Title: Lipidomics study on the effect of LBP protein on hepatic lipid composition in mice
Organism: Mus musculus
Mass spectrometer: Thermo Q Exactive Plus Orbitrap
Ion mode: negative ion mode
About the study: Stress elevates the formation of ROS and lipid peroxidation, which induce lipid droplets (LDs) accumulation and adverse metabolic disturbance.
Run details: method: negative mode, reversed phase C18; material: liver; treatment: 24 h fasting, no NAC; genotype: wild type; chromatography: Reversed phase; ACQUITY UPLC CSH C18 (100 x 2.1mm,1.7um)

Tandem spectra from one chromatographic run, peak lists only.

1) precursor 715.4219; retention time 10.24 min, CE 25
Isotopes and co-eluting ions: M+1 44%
strong (>30%): 115.9197 379.1584
medium (5-30%): 99.9247 116.9275 255.2330 256.2356 279.2329 280.2369 435.1852
weak (<5%): 100.9327 154.9432 395.1511

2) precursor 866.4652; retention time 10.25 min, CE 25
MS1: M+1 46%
strong (>30%): 331.2643 806.4207 806.6070 866.4634
medium (5-30%): 78.9577 141.9596 152.9948 179.8917 196.8942 205.9309 283.2646 303.2330 419.2564 463.1562 492.3466 546.2330 848.4563
weak (<5%): 96.9588 196.0375 222.9338 437.2683 483.1240 503.1882 544.2158 564.1786 723.4890 764.5186 823.4212

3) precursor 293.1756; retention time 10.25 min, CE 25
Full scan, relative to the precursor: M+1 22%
strong (>30%): 221.1543 236.1052 293.1784
medium (5-30%): 193.1593 220.1463 249.1862
weak (<5%): 96.9587 236.0772 236.1331

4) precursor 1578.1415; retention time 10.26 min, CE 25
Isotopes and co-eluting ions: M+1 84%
strong (>30%): 283.2642 303.2329 766.5395
medium (5-30%): 259.2426 480.3098
weak (<5%): 85.1703 140.0108 196.0381 301.2109 304.2370 767.5424

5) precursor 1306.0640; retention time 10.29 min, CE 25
strong (>30%): 283.2641 303.2327 766.5399
medium (5-30%): 259.2430 301.2176 480.3105
weak (<5%): 165.0245 193.0112 218.0453 249.2266 253.8374 437.2646 488.4614 599.9185 1140.1238

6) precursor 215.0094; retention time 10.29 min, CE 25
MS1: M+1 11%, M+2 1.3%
strong (>30%): 215.0093
weak (<5%): 214.9609 215.0483 215.0585 215.1285

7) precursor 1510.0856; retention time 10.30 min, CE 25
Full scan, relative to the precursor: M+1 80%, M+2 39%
strong (>30%): 279.2328 283.2641 303.2328 742.5402 766.5397
medium (5-30%): 140.0110 259.2432 480.3099
weak (<5%): 78.9578 82.5035 85.1701 196.0376 462.2986

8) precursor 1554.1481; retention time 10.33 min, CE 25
strong (>30%): 279.2328 283.2642 742.5405 743.5436
medium (5-30%): 280.2365 284.2677 301.2133
weak (<5%): 140.0109 480.3100

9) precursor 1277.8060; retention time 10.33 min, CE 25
strong (>30%): 306.0832 1277.8007
medium (5-30%): 87.0077 110.9437 158.0452 301.2245

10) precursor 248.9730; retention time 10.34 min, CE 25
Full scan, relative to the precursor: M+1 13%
strong (>30%): 248.9729
weak (<5%): 249.0361 249.1498

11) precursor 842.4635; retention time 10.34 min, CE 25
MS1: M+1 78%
strong (>30%): 327.2328 782.4213 782.6261 842.4653
medium (5-30%): 78.9576 141.9590 152.9950 168.0418 196.8945 279.2322 283.2691 301.2333 419.2591 464.3147 740.5263 774.5428 824.4576
weak (<5%): 179.8916 205.9302 459.1210 519.1757 540.1809 546.2322 799.4180

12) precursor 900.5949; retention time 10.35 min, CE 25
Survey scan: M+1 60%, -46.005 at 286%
strong (>30%): 283.2644 305.2483 768.5558 900.5989
medium (5-30%): 152.9948 301.1995 301.2411 419.2574 480.3094
weak (<5%): 110.9435 121.0829 201.0749 209.9189 211.9091 215.8144 303.2350 305.2882 462.3004 810.5600

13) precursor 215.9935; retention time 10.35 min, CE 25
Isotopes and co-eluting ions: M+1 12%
strong (>30%): 215.9934
weak (<5%): 144.0081

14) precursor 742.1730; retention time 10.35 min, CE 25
strong (>30%): 279.2328 283.2640
medium (5-30%): 480.3099
weak (<5%): 140.0108

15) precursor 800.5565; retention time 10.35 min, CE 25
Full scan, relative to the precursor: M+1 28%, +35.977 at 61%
strong (>30%): 283.2417 327.2326 800.5587
medium (5-30%): 277.2176 279.2318 301.1929 301.2361 327.2767 472.3180 490.3305
weak (<5%): 78.9161 171.7904 229.1952 533.9641 534.6465 740.5233

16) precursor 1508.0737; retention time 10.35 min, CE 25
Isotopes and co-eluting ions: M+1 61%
strong (>30%): 279.2327 283.2644 742.5396
medium (5-30%): 480.3107
weak (<5%): 140.0113 301.2314

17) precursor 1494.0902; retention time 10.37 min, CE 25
strong (>30%): 279.2329 283.2639 331.2643 332.2677 742.5397 743.5436 750.5436 751.5485
medium (5-30%): 140.0114 280.2368 284.2671 301.2134 436.2848 480.3114
weak (<5%): 331.3105 332.3110 418.2739 437.2864 590.9218

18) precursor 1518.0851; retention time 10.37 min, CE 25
strong (>30%): 279.2332 327.2328 742.5401 743.5448 774.5460 775.5474
medium (5-30%): 140.0109 280.2371 283.2387 283.2639 284.2685 301.1999 301.2355 303.2327 304.2355 328.2366 331.2648 332.2669 436.2802 464.3143 465.3173 480.3109 503.3944 750.5447 751.5493 766.5404 767.5419
weak (<5%): 446.3056

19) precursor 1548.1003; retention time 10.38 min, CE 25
strong (>30%): 279.2327 297.2789 327.2322 742.5383 743.5466 804.5538 805.5599
medium (5-30%): 140.0108 229.1970 280.2366 283.2372 283.2710 284.2412 298.2839 301.2139 328.1982 328.2373 494.3255 1324.7588 1430.5396
weak (<5%): 144.9109 217.3441 303.2287 364.3030

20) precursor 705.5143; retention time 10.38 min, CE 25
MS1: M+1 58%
strong (>30%): 255.2328 256.2361
medium (5-30%): 152.8587 163.0917 199.1764 203.0643 279.2339 301.2109 309.0985

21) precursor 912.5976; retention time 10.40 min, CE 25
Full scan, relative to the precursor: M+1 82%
strong (>30%): 297.2796 303.2328 780.5564 912.6005
medium (5-30%): 112.9849 152.9953 259.2426 301.2263 303.2719 433.2746
weak (<5%): 96.0860 122.0008 140.0112 144.9005 185.8910 371.9025 389.0403 396.7338 398.8890 476.3188 494.3243 750.5430

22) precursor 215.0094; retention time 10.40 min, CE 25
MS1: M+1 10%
strong (>30%): 215.0093
weak (<5%): 215.0585 215.1276

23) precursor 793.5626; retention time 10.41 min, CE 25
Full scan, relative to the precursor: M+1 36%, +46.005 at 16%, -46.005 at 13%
strong (>30%): 283.2646 284.2680 303.2330 329.2485 330.2519 733.5817 793.5574
medium (5-30%): 140.0114 255.2321 256.2365 257.2391 285.2596 286.2622 301.2057 301.2407 304.2367 309.2788 310.2841 480.3108 481.3094
weak (<5%): 196.0374 255.9842 328.2368 332.2690 366.8680 446.1053 554.8810 761.3931

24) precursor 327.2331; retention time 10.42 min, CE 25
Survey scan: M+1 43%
strong (>30%): 283.2428 327.2287
medium (5-30%): 75.0076 177.9114 204.9606

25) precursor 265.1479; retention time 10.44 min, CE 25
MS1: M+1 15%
strong (>30%): 265.1477
medium (5-30%): 96.9589

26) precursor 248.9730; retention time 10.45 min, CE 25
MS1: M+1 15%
strong (>30%): 248.9729
weak (<5%): 112.9845

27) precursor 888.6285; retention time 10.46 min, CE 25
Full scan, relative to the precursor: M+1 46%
strong (>30%): 888.6236
medium (5-30%): 279.2332
weak (<5%): 110.9449 230.0353 301.2196 538.5560 576.2110 580.2363 709.8486 796.4705

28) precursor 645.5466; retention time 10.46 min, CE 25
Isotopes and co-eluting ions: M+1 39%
strong (>30%): 116.1437 129.0822 228.0777 279.0318 301.2150

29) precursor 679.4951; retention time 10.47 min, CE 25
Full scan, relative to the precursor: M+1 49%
strong (>30%): 90.0586 113.0234 176.0039 546.2321 601.8950

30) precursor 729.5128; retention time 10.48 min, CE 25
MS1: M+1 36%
strong (>30%): 255.2332 283.2403 301.2070 327.2328
medium (5-30%): 250.9626 279.2316 280.2344

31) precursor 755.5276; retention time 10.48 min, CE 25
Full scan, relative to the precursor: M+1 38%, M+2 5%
strong (>30%): 281.2485 327.2339
medium (5-30%): 117.0354 133.9833 301.2255 332.2684 333.2709 493.3185

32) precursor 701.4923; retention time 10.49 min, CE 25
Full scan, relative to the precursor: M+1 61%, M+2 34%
strong (>30%): 140.0108 253.2332 281.2484 282.2534 283.2648 301.2298 593.4551
medium (5-30%): 85.9481 158.1431

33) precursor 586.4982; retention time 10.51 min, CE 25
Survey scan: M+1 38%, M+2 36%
strong (>30%): 301.2048 540.5262
medium (5-30%): 130.8805 182.7924 226.2734 234.7612 258.8107

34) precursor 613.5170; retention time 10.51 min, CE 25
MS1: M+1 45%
strong (>30%): 110.9468 150.9667 301.2243 318.1027
medium (5-30%): 176.2239 333.0471

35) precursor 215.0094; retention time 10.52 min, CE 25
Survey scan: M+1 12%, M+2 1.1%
strong (>30%): 215.0093
weak (<5%): 214.9598 215.0484 215.0574 215.1283

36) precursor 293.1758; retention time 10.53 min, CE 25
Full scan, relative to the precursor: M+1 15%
strong (>30%): 221.1543 236.1050 293.1779
medium (5-30%): 193.1589 220.1461 249.1862
weak (<5%): 236.0767

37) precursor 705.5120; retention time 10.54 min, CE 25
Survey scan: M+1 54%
strong (>30%): 255.2336 256.2366
medium (5-30%): 93.8736 115.8892 241.2173 269.2465 270.2518 701.6851

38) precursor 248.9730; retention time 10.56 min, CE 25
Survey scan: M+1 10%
strong (>30%): 248.9729
weak (<5%): 249.0215 249.0355 249.1491

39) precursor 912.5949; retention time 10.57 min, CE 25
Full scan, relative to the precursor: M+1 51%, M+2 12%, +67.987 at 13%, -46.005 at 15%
strong (>30%): 112.9846
medium (5-30%): 301.2228 303.2325 776.5566
weak (<5%): 160.1809 164.1279 201.9371 279.2296 297.2801 300.9676 707.3271 780.5641

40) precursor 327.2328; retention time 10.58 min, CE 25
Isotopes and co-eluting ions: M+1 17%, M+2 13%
strong (>30%): 229.8152 283.2433 327.2292
medium (5-30%): 75.0075 144.9128 225.8396 229.1951 301.2214

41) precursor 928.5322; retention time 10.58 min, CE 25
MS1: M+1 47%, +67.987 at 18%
strong (>30%): 329.2478 792.5566
medium (5-30%): 88.0613 112.9844 166.0269 283.1403 283.2647 285.2605 373.3877 480.3101 573.6771 584.7325 766.5424 860.5466
weak (<5%): 131.9332

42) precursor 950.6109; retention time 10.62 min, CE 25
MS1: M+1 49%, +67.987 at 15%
strong (>30%): 112.9846
medium (5-30%): 301.2199 327.2320 882.5359
weak (<5%): 81.0789 107.9290 115.9201

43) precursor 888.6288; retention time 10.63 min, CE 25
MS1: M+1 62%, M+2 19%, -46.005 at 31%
strong (>30%): 888.6229
medium (5-30%): 279.2330 297.2803 756.5581
weak (<5%): 96.9590 152.9954 273.0191 303.2333

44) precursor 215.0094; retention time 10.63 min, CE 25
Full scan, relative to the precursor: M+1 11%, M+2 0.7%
strong (>30%): 215.0093
weak (<5%): 214.9599 215.1279

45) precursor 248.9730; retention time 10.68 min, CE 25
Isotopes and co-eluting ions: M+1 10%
strong (>30%): 248.9729
weak (<5%): 248.9111 249.0343

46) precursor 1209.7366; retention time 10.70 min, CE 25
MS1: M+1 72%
strong (>30%): 152.9950 279.2329 433.2363 1209.7344
medium (5-30%): 78.9578 171.0043 301.2206 303.2308 334.2409 415.2282 457.2402 719.4605 854.4505
weak (<5%): 166.0559 323.0500

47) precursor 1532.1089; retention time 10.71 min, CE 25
strong (>30%): 303.2328 304.2364
medium (5-30%): 259.2433 297.2797 464.3157 750.5486 751.5510 780.5570 781.5580
weak (<5%): 78.6795 110.9509 140.0114 172.1342 229.7780 242.8283 252.9324 259.0557 298.2834 301.2105 446.3056 494.3259 705.1945 1197.8030

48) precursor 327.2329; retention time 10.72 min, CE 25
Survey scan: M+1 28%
strong (>30%): 283.2429 301.2303 327.2303
medium (5-30%): 75.0074 113.1250 125.8960 281.2481

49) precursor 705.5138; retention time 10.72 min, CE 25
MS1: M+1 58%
strong (>30%): 89.9894 98.2717 99.8359 110.9310 329.8041

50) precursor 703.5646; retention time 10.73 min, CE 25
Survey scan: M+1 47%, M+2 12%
strong (>30%): 165.0356 229.8120 255.1821 255.2331 256.2358 281.2483 282.2527 561.4643
medium (5-30%): 179.9941 269.9937 305.0020

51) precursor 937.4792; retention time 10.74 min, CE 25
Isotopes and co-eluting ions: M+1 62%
strong (>30%): 301.2123 577.2465
medium (5-30%): 75.0422 144.9094 197.2318 505.3503 671.7683 845.4780
